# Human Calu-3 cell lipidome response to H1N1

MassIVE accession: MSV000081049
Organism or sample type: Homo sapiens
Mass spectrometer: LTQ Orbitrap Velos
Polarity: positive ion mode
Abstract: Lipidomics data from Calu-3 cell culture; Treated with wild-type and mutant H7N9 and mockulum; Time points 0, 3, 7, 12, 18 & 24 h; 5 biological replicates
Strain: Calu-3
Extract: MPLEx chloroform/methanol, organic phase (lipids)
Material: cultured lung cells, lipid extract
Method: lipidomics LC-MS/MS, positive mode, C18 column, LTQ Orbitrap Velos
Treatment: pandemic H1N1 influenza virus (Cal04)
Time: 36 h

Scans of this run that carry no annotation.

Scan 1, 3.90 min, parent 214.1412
HIGH, over 25% at m/z 197.0913; 196.1819; 157.9591.
MID, 5 to 25% at m/z 197.8703; 186.1417; 182.1195; 178.1180; 168.1314.
LOW, up to 5% at m/z 176.0887; 171.1561; 166.2051; 155.2023; 150.1537; 107.9764.

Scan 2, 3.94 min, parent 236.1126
HIGH, over 25% at m/z 159.0650; 138.1277.
LOW, up to 5% at m/z 218.1528; 212.8964; 189.8800; 182.9978; 140.8503; 129.9574.

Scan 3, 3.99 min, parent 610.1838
HIGH, over 25% at m/z 355.0697; 285.0093; 221.0841.
MID, 5 to 25% at m/z 418.9944; 415.0363; 400.9838; 299.0610; 281.0508; 239.0945; 149.0448.
LOW, up to 5% at m/z 344.9775; 266.9970; 225.0419; 167.0548.

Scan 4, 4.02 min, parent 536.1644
HIGH, over 25% at m/z 415.0357; 299.0609; 281.0505; 149.0446.
MID, 5 to 25% at m/z 359.0280; 344.9755; 341.0183; 326.9645; 223.0631; 221.0837; 167.0551.
LOW, up to 5% at m/z 503.1091; 355.0702; 239.0941; 225.0405; 147.0651; 128.9539.

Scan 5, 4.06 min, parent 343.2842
HIGH, over 25% at m/z 326.2253; 325.1118; 285.1192; 283.0793; 269.1925; 255.1274; 243.0724; 240.2312; 231.0770.
MID, 5 to 25% at m/z 315.1915; 311.1978; 308.1584; 298.1989; 270.9412; 211.0328; 195.0973; 163.1393; 119.0724.

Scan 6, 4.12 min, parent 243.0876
HIGH, over 25% at m/z 226.2528; 225.1249.
MID, 5 to 25% at m/z 234.2143; 215.2233; 211.2126; 207.0529; 201.0538; 199.1674; 197.1674; 189.1188; 187.0580; 185.0551; 183.2327; 181.1877; 169.1774; 156.1723; 155.0887; 123.1636.

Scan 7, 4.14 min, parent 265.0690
HIGH, over 25% at m/z 247.1457.
MID, 5 to 25% at m/z 248.0810; 229.1757; 207.0947; 206.1344; 205.1595; 191.1019.
LOW, up to 5% at m/z 237.2087; 223.2033; 219.1376; 209.2314; 195.1225; 165.1643; 153.1686; 149.1069; 135.1093; 133.0404.

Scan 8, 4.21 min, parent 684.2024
HIGH, over 25% at m/z 429.0869; 359.0276; 355.0698; 341.0176; 225.0424; 221.0838; 149.0443.
MID, 5 to 25% at m/z 475.0031; 418.9846; 400.9826; 299.0610; 285.0092; 281.0481; 239.0936; 167.0544; 128.9526.
LOW, up to 5% at m/z 652.1582; 332.8278.

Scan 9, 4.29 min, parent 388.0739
HIGH, over 25% at m/z 371.2263; 370.2518.
MID, 5 to 25% at m/z 353.2223; 352.2652; 343.8924; 343.2662; 330.1349; 325.0451; 302.7796; 269.3360.
LOW, up to 5% at m/z 360.2563; 358.1433; 345.3029; 340.1182; 328.2140; 327.3970; 305.9365; 268.1237.

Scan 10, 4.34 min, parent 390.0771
HIGH, over 25% at m/z 373.1930; 372.2682; 330.1989; 305.0015; 289.2180; 288.1815.
MID, 5 to 25% at m/z 373.8192; 358.1913; 355.2318; 354.1375; 346.1428; 332.6773; 326.8252; 313.1863; 280.2943; 261.1918; 225.0421; 130.1563.

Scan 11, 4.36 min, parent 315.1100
HIGH, over 25% at m/z 297.0933; 279.1948; 254.3010; 187.1215; 117.0532.
MID, 5 to 25% at m/z 299.0316; 298.0966; 296.1357; 287.0989; 283.1757; 277.2445; 269.2367; 255.2266; 241.2956; 227.1342; 219.0261; 205.2210; 193.0099.

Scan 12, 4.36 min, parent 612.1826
HIGH, over 25% at m/z 357.0670; 356.0696; 355.0694; 285.0083; 221.0839.
MID, 5 to 25% at m/z 420.9943; 417.0360; 402.9799; 301.0576; 300.0617; 299.0627; 287.0050; 286.0093; 283.0475; 281.0511; 239.0946; 223.0806; 149.0442.

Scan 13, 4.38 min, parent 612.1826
HIGH, over 25% at m/z 357.0316; 356.0997; 355.0307.
MID, 5 to 25% at m/z 595.2991; 594.2055; 579.1862; 568.9880; 567.9095; 527.0858; 373.0614; 372.1004; 371.2282; 283.0038; 221.0064.
LOW, up to 5% at m/z 580.2802; 556.4371; 552.2534; 223.0477.

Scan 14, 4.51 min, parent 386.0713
HIGH, over 25% at m/z 386.0706; 138.1276.
LOW, up to 5% at m/z 318.9349; 218.0650; 201.0642; 176.0972; 146.9577; 128.9538.

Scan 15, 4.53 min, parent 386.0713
HIGH, over 25% at m/z 369.1962; 368.1790; 367.4022; 326.2387.
MID, 5 to 25% at m/z 377.1986; 375.1008; 358.2035; 357.2283; 350.6605; 349.9724; 342.1056; 327.1255; 323.0859; 301.1081; 284.1756; 270.1537; 256.1218; 241.1934.

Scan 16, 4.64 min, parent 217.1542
HIGH, over 25% at m/z 185.0441; 173.0454; 156.9731; 142.0807; 87.0568.
MID, 5 to 25% at m/z 200.2077; 199.1228; 181.9467; 176.1114; 168.0590; 159.0884; 158.0198; 155.0687; 103.1147; 99.1236; 85.1175.
LOW, up to 5% at m/z 189.0172; 107.1070.

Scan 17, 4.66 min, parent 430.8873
HIGH, over 25% at m/z 320.8633; 318.8949.
MID, 5 to 25% at m/z 413.1790; 208.8978.
LOW, up to 5% at m/z 210.9435.

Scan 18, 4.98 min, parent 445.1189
HIGH, over 25% at m/z 429.1038; 427.0417.
MID, 5 to 25% at m/z 429.9432; 428.0649; 384.9225; 359.9545; 327.2903.
LOW, up to 5% at m/z 437.1869; 436.2904; 413.2428; 403.2642; 400.8391; 385.8240; 381.9810; 378.8687; 329.0982; 304.9859; 251.7876.

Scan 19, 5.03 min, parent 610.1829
HIGH, over 25% at m/z 355.0696; 285.0095; 221.0839.
MID, 5 to 25% at m/z 415.0367; 400.9834; 299.0610; 281.0504; 239.0942; 149.0446.
LOW, up to 5% at m/z 418.9915; 344.9768; 266.9990; 225.0426; 167.0549.

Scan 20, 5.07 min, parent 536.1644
HIGH, over 25% at m/z 415.0356; 299.0610; 281.0505; 149.0446.
MID, 5 to 25% at m/z 359.0277; 344.9756; 341.0171; 326.9645; 239.0940; 223.0631; 221.0836; 167.0553.
LOW, up to 5% at m/z 503.1066; 355.0725; 225.0432; 147.0658; 128.9527.

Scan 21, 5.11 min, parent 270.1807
HIGH, over 25% at m/z 200.0686; 188.0471.
MID, 5 to 25% at m/z 253.1969; 252.1718.
LOW, up to 5% at m/z 238.1864.

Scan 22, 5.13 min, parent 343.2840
HIGH, over 25% at m/z 326.1905; 325.1624; 243.0917; 240.1967; 231.0869; 119.0211.
MID, 5 to 25% at m/z 311.2255; 307.3414; 301.2334; 297.3406; 285.9142; 284.9027; 283.0994; 280.1490; 235.2200; 227.1116; 217.1978; 213.2069.

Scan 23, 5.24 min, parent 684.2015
HIGH, over 25% at m/z 359.0275; 355.0691; 341.0172; 285.0091; 225.0419; 221.0837; 149.0446.
MID, 5 to 25% at m/z 434.1997; 418.9899; 400.9838; 324.9853; 299.0607; 281.0515; 239.0949; 223.0585; 167.0541.
LOW, up to 5% at m/z 624.2001; 541.6230.

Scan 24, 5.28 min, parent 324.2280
HIGH, over 25% at m/z 307.1553; 306.1815; 254.1341; 212.1904.
MID, 5 to 25% at m/z 291.9836; 288.2465; 282.1362; 279.7448; 265.1290; 263.9541; 256.2068; 241.9801; 239.0262; 234.1490; 227.0525; 226.1856; 211.1753; 142.1200.

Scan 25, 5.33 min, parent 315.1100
HIGH, over 25% at m/z 298.0585; 297.1129; 283.1819; 269.1643; 255.1472; 241.2599; 227.1428; 212.1903; 193.1052; 187.1221; 117.0392.
MID, 5 to 25% at m/z 279.2136; 253.2113; 251.2852; 245.2867; 185.1745; 183.0895; 129.1204.

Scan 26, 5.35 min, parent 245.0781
HIGH, over 25% at m/z 227.0220.
MID, 5 to 25% at m/z 217.1476; 212.9203; 211.0107; 199.0985; 189.1985; 187.0004; 185.0109; 184.1733; 171.0606; 169.0267; 161.0282; 143.1013; 128.0062.
LOW, up to 5% at m/z 226.1764; 163.0274; 148.0493; 147.1374.

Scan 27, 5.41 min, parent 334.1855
HIGH, over 25% at m/z 317.1812; 316.2594; 306.2606.
MID, 5 to 25% at m/z 299.3181; 296.2300; 274.1455; 249.9962; 213.2667; 209.1848; 208.2048; 203.1824; 193.1149; 171.1217; 167.1644; 149.1189; 147.1454; 116.0178; 109.1118.

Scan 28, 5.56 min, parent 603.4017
HIGH, over 25% at m/z 545.3638.
MID, 5 to 25% at m/z 596.6025; 586.2489; 585.3044; 573.1786; 559.4579; 543.0418; 493.1720.
LOW, up to 5% at m/z 594.4853; 572.0892; 571.3145; 568.3240; 567.1887; 561.6616; 547.1765; 544.2195; 321.3705; 319.3476.

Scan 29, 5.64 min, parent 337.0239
HIGH, over 25% at m/z 319.1948.
MID, 5 to 25% at m/z 320.2439; 309.1318; 301.1990; 293.2214; 291.2432; 278.9207; 276.9976; 263.2052; 261.1889; 254.8742; 196.0831; 175.0681; 162.9771; 151.0245; 147.0554; 141.0641.
LOW, up to 5% at m/z 278.0853.

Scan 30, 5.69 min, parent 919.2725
HIGH, over 25% at m/z 831.6812; 471.1660.
MID, 5 to 25% at m/z 903.2560; 902.2314; 901.0225; 876.6323; 875.4375; 874.1625; 866.4784; 860.7417; 833.8330; 803.1422; 775.8920; 769.3007; 711.2500; 647.4003; 640.3967; 592.3286.

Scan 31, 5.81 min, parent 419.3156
HIGH, over 25% at m/z 384.2802; 293.0842; 275.0567; 127.1289.
MID, 5 to 25% at m/z 402.2989; 401.2094; 361.3300; 359.1123; 148.9870; 85.0937.
LOW, up to 5% at m/z 377.2194; 376.0846; 359.9833; 358.1442; 334.1244; 301.1506; 279.1294; 265.1476.

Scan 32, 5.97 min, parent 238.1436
HIGH, over 25% at m/z 238.1432; 116.9680.
MID, 5 to 25% at m/z 220.0828; 210.0987; 196.0391; 195.0360; 192.0886; 140.0316; 117.9712.
LOW, up to 5% at m/z 221.0666; 209.0530; 194.1049; 179.1509; 148.1440; 134.9786; 106.0369; 105.0337; 90.9468.

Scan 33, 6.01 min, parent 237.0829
HIGH, over 25% at m/z 219.0841; 194.9768.
MID, 5 to 25% at m/z 209.1018; 193.1036; 191.1259; 167.0636.
LOW, up to 5% at m/z 220.0950; 179.1371; 177.1177; 161.1915.

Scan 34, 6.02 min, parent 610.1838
HIGH, over 25% at m/z 355.0694; 285.0090; 221.0840.
MID, 5 to 25% at m/z 418.9937; 415.0363; 400.9819; 299.0611; 281.0507; 239.0946; 149.0446.
LOW, up to 5% at m/z 489.0534; 344.9763; 266.9995; 225.0422; 167.0551.

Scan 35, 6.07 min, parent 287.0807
HIGH, over 25% at m/z 269.1445; 177.0270.
MID, 5 to 25% at m/z 270.1101; 231.1139; 227.1239; 187.1514.
LOW, up to 5% at m/z 270.9693; 259.2069; 258.1251; 255.0217; 251.2365; 242.9807; 229.0514; 224.9648; 217.0401; 213.1504; 174.9606; 171.1017.

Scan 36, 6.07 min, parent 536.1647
HIGH, over 25% at m/z 415.0357; 299.0611; 281.0506; 149.0446.
MID, 5 to 25% at m/z 359.0282; 344.9754; 341.0169; 326.9659; 239.0950; 225.0425; 223.0623; 221.0841; 167.0551.
LOW, up to 5% at m/z 355.0719; 147.0654; 128.9536; 113.0597.

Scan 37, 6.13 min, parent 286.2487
HIGH, over 25% at m/z 269.1375; 268.1282.
MID, 5 to 25% at m/z 284.0693; 254.1856; 251.1926; 244.1574; 240.2943; 225.1020; 177.0667.
LOW, up to 5% at m/z 259.0941; 241.9056; 223.1142; 222.0184; 202.1341; 171.1837; 135.1762; 124.0896; 123.1323.

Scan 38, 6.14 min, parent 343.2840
HIGH, over 25% at m/z 243.0994; 240.2321; 199.0727; 143.0103; 105.0332.
MID, 5 to 25% at m/z 328.0928; 275.1028; 258.0546; 224.0768; 218.8654; 199.1337; 187.0370; 184.8878; 138.9922; 134.1695; 124.9996; 101.0962; 98.9839.

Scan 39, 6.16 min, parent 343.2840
HIGH, over 25% at m/z 243.0748.
MID, 5 to 25% at m/z 326.1400; 325.1794; 282.9573; 240.2303; 231.1163; 225.1115; 119.0346.
LOW, up to 5% at m/z 311.2471; 299.1821; 287.0833; 285.2429; 281.1980; 269.1342; 258.0402; 199.0815; 163.1231; 143.0578.

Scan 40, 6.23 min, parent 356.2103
HIGH, over 25% at m/z 356.2092; 286.1311; 250.1544.
MID, 5 to 25% at m/z 238.1546; 204.0529; 168.0763; 152.1068; 127.0864.
LOW, up to 5% at m/z 320.2312; 286.0121; 206.1644.

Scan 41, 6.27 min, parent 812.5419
HIGH, over 25% at m/z 725.5316; 714.6041; 627.6328; 605.6703; 207.9934.
MID, 5 to 25% at m/z 795.4319; 794.6356; 740.8180; 645.7371; 530.3657; 454.4629.
LOW, up to 5% at m/z 797.2616; 768.6747; 715.7957; 688.4719; 675.4067; 486.3799; 341.3897.

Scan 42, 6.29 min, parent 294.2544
HIGH, over 25% at m/z 224.1237.
MID, 5 to 25% at m/z 277.1857; 276.1033; 250.9857; 234.0652; 154.0046.
LOW, up to 5% at m/z 263.1085; 258.2007; 236.2739; 225.2280; 221.1396; 195.1564.

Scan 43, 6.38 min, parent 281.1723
HIGH, over 25% at m/z 263.1265; 235.2551.
MID, 5 to 25% at m/z 264.0964; 253.1290; 249.1326; 245.1814; 239.0824; 237.8073; 223.0384; 220.9234; 207.1781; 193.1617; 182.1562; 171.1077; 161.1386; 155.1179; 123.0968; 105.0615.

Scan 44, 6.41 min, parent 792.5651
HIGH, over 25% at m/z 757.6649; 705.5500; 607.5876; 606.8051.
MID, 5 to 25% at m/z 775.7797; 774.3363; 772.7019; 770.4189; 760.8899; 739.7194; 736.3833; 727.2041; 707.0862; 694.5465; 650.4128; 641.4534; 626.2846; 605.6191.

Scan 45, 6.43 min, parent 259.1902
HIGH, over 25% at m/z 241.1833; 227.1653; 146.9862.
MID, 5 to 25% at m/z 242.0596; 231.1951; 217.0829; 213.0476; 203.0620; 201.0995; 200.1326; 198.9836; 195.1389; 185.1466; 171.0281; 137.1162; 129.1195; 111.0572.
LOW, up to 5% at m/z 223.1040.

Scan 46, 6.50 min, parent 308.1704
HIGH, over 25% at m/z 266.9886; 238.0790.
MID, 5 to 25% at m/z 290.1754; 268.8943; 247.0717; 243.0215; 238.1551; 224.9790; 196.0742; 156.0766; 141.8186; 128.9535; 105.0327.
LOW, up to 5% at m/z 222.2319; 99.0702.

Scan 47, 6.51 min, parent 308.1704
HIGH, over 25% at m/z 290.2373; 247.0388; 238.0743.
MID, 5 to 25% at m/z 291.2363; 267.0546; 266.2314; 248.0640; 233.1290; 211.1073; 117.0266.
LOW, up to 5% at m/z 273.2736; 264.2687; 236.0997; 226.2263; 224.2562; 222.9076; 187.9985; 168.0081.

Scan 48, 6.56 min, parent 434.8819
HIGH, over 25% at m/z 324.8993; 322.8999; 320.9092.
MID, 5 to 25% at m/z 417.1705; 210.9749.
LOW, up to 5% at m/z 418.3048; 416.2871; 377.1944; 374.7521; 212.9772; 209.0002.

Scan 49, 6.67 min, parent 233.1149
HIGH, over 25% at m/z 233.1139.
MID, 5 to 25% at m/z 205.0999.
LOW, up to 5% at m/z 215.1417; 210.8984; 177.1266; 175.1317; 171.9774; 157.1205; 153.0131; 105.0345; 104.9285; 101.9607.

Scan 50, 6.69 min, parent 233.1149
HIGH, over 25% at m/z 215.0392.
MID, 5 to 25% at m/z 205.1650; 197.1249; 191.1131; 189.1381; 177.2159; 175.1893; 171.0285; 163.0350; 155.0956; 147.1338; 137.1314; 126.9614; 123.0970; 116.9675.
LOW, up to 5% at m/z 231.0955; 152.0876; 128.9932.

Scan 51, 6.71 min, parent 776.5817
HIGH, over 25% at m/z 591.5803.
MID, 5 to 25% at m/z 774.0262; 766.9998; 759.3302; 758.4893; 757.7838; 741.3186; 740.2947; 733.6289; 732.9181; 716.3173; 701.6321; 691.2028; 607.2942; 571.2887; 518.9449; 340.9762; 184.2362.

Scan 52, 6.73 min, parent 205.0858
HIGH, over 25% at m/z 187.1631.
MID, 5 to 25% at m/z 169.1481; 163.9430; 163.0544; 161.0583; 149.0022; 147.0068; 133.0630.
LOW, up to 5% at m/z 203.1911; 159.0415; 144.9674; 139.0252; 131.0170; 118.0024.

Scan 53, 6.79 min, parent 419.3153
HIGH, over 25% at m/z 402.2439; 293.0902; 275.0451; 127.0447.
MID, 5 to 25% at m/z 401.1338; 384.2834; 361.1464; 358.8182; 149.0377; 85.1190.
LOW, up to 5% at m/z 383.3582; 375.8806; 375.0850; 360.1207; 301.1953; 289.1371; 167.1259.

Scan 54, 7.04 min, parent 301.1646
HIGH, over 25% at m/z 283.0774; 244.9967; 240.2317.
MID, 5 to 25% at m/z 291.0121; 284.0854; 272.0491; 220.7673; 218.0371; 204.1811; 191.0462; 183.7816; 173.0140; 165.1605; 117.0340; 101.0583.

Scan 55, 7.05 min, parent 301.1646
HIGH, over 25% at m/z 284.2137; 283.1355; 259.1071; 240.1623.
MID, 5 to 25% at m/z 273.3275; 269.0688; 265.2272; 258.0184; 257.0442; 255.0797; 245.1320; 241.0821; 227.2488; 209.1582; 197.0194; 163.0667; 104.9917.
LOW, up to 5% at m/z 170.9955.

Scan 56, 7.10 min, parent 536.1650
HIGH, over 25% at m/z 415.0358; 299.0612; 281.0505; 149.0446.
MID, 5 to 25% at m/z 359.0288; 344.9760; 341.0165; 239.0931; 223.0632; 221.0843; 167.0550.
LOW, up to 5% at m/z 503.1049; 355.0677; 326.9676; 225.0422; 147.0655; 113.0594.

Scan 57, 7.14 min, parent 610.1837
HIGH, over 25% at m/z 355.0698; 285.0091; 221.0841.
MID, 5 to 25% at m/z 418.9944; 415.0359; 400.9838; 299.0614; 281.0504; 239.0948; 149.0447.
LOW, up to 5% at m/z 489.0494; 344.9762; 266.9999; 225.0424; 167.0552.

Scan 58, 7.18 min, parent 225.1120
HIGH, over 25% at m/z 207.1889.
MID, 5 to 25% at m/z 209.0161; 208.1749; 197.1536; 189.0573; 181.2204; 179.1358; 164.9757; 161.1369; 153.0548; 137.0727; 122.9685; 105.1153.
LOW, up to 5% at m/z 169.1577; 155.0965; 151.1761; 125.0992; 111.0827.

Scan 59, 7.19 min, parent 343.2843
HIGH, over 25% at m/z 283.0641; 240.2313; 207.0330; 105.0335.
MID, 5 to 25% at m/z 325.2049; 325.1626; 288.7132; 270.2094; 249.2413; 248.1227; 243.0957; 213.1902; 199.2296; 181.0828; 172.7918; 166.8421; 134.0478; 128.9537.

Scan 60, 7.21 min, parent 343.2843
HIGH, over 25% at m/z 325.1358; 283.0202; 243.0539; 240.2822; 231.1569.
MID, 5 to 25% at m/z 326.2233; 311.1810; 307.1938; 302.0473; 299.1308; 287.1289; 284.2186; 269.1667; 229.0910; 223.0407; 163.0618; 119.0032; 101.1009.

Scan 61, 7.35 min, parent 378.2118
HIGH, over 25% at m/z 361.1604; 360.1908; 343.1866.
MID, 5 to 25% at m/z 342.1121; 336.8531; 335.9769; 333.8016; 320.1605; 319.0591; 318.0616; 317.1068; 293.0050; 290.1115; 262.1719; 246.0747; 224.0685; 218.0303; 115.1567.

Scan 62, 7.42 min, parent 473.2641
HIGH, over 25% at m/z 464.8680; 456.3813; 455.1329; 437.1577; 430.2622; 429.0154; 415.2718; 414.4134; 413.0626; 399.0540; 388.1745.
MID, 5 to 25% at m/z 443.1267; 426.2829; 417.3792; 411.2240; 389.0402; 370.9841; 355.1128.

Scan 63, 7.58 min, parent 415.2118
HIGH, over 25% at m/z 397.1459; 295.0281; 118.9845.
MID, 5 to 25% at m/z 355.0765; 354.2263; 299.0803; 279.1285; 277.0800; 132.9604; 126.9874.
LOW, up to 5% at m/z 398.2048; 383.1815; 341.0905; 297.1630; 293.1393; 227.0779; 199.0604; 91.0822.

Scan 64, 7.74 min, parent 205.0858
HIGH, over 25% at m/z 187.1880; 163.0077; 149.1466.
MID, 5 to 25% at m/z 202.2233; 163.9894; 147.0115; 145.1693; 119.0839.
LOW, up to 5% at m/z 177.1290; 150.1419; 141.9989; 135.1060; 83.1071.

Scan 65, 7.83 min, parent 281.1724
HIGH, over 25% at m/z 263.1240.
MID, 5 to 25% at m/z 245.1470; 239.1501; 235.1921; 221.0549; 211.1998.
LOW, up to 5% at m/z 264.0496; 249.2111; 239.9133; 238.1483; 233.0699; 225.1481; 223.1200; 207.1592; 169.1319; 161.1417; 155.1439; 105.0760.

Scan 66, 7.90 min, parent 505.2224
HIGH, over 25% at m/z 488.3432; 487.1635.
MID, 5 to 25% at m/z 497.1622; 496.3553; 489.1932; 477.1669; 469.1870; 462.1046; 461.0034; 449.4996; 447.0551; 446.1455; 445.0615; 420.1158; 403.2946; 385.0943; 365.4256; 349.0989.

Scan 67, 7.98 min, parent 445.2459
HIGH, over 25% at m/z 429.0896; 427.2484.
MID, 5 to 25% at m/z 428.2966; 418.1583; 413.3556; 400.8806; 387.1840; 385.2560; 371.2226; 360.0374; 319.3910; 315.1707; 309.1132; 307.2224; 303.2018; 265.1076; 247.0851; 165.0192.

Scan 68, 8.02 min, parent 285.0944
HIGH, over 25% at m/z 267.3080; 243.1845; 239.1825.
MID, 5 to 25% at m/z 268.1982; 257.2573; 249.2458; 231.1766; 229.2505; 225.1545; 224.0150; 223.1594; 215.1708; 211.0962; 197.1498; 179.1069; 173.0594; 155.0806; 112.9955.

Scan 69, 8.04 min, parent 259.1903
HIGH, over 25% at m/z 242.0693; 203.0621; 195.1183; 175.1100; 142.8582; 118.0946; 105.0710.

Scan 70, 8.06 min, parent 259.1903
HIGH, over 25% at m/z 242.1407; 241.1343.
MID, 5 to 25% at m/z 250.0432; 229.2049; 227.1286; 217.9638; 217.0484; 215.0549; 213.1487; 211.9579; 203.0643; 200.9848; 185.0165; 149.1544; 146.8442; 143.0987; 104.9904.
LOW, up to 5% at m/z 176.0502.

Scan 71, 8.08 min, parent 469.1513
HIGH, over 25% at m/z 451.2178; 411.2287; 409.2657.
MID, 5 to 25% at m/z 463.0618; 452.4431; 450.3440; 437.1851; 433.2393; 427.0554; 425.2286; 424.3192; 423.4876; 395.2610; 357.0552; 337.1499; 312.3163; 268.1920; 253.2034.

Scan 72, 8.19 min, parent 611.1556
HIGH, over 25% at m/z 555.0804.
MID, 5 to 25% at m/z 356.0747; 355.0733.

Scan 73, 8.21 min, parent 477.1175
HIGH, over 25% at m/z 460.2641; 459.0800.
MID, 5 to 25% at m/z 468.8847; 467.9299; 448.3044; 445.3774; 441.3221; 433.0052; 419.2493; 418.2725; 417.2206; 416.4847; 415.3768; 403.1634; 391.9791; 343.1169; 331.1256; 311.2607.

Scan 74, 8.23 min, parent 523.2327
HIGH, over 25% at m/z 505.2128; 465.2679.
MID, 5 to 25% at m/z 511.8217; 506.1992; 504.4814; 493.2383; 480.0423; 478.8865; 463.9904; 463.0967; 435.5188; 429.3177; 401.4817; 385.3152.
LOW, up to 5% at m/z 517.1518; 461.7896; 447.0237; 353.3045.
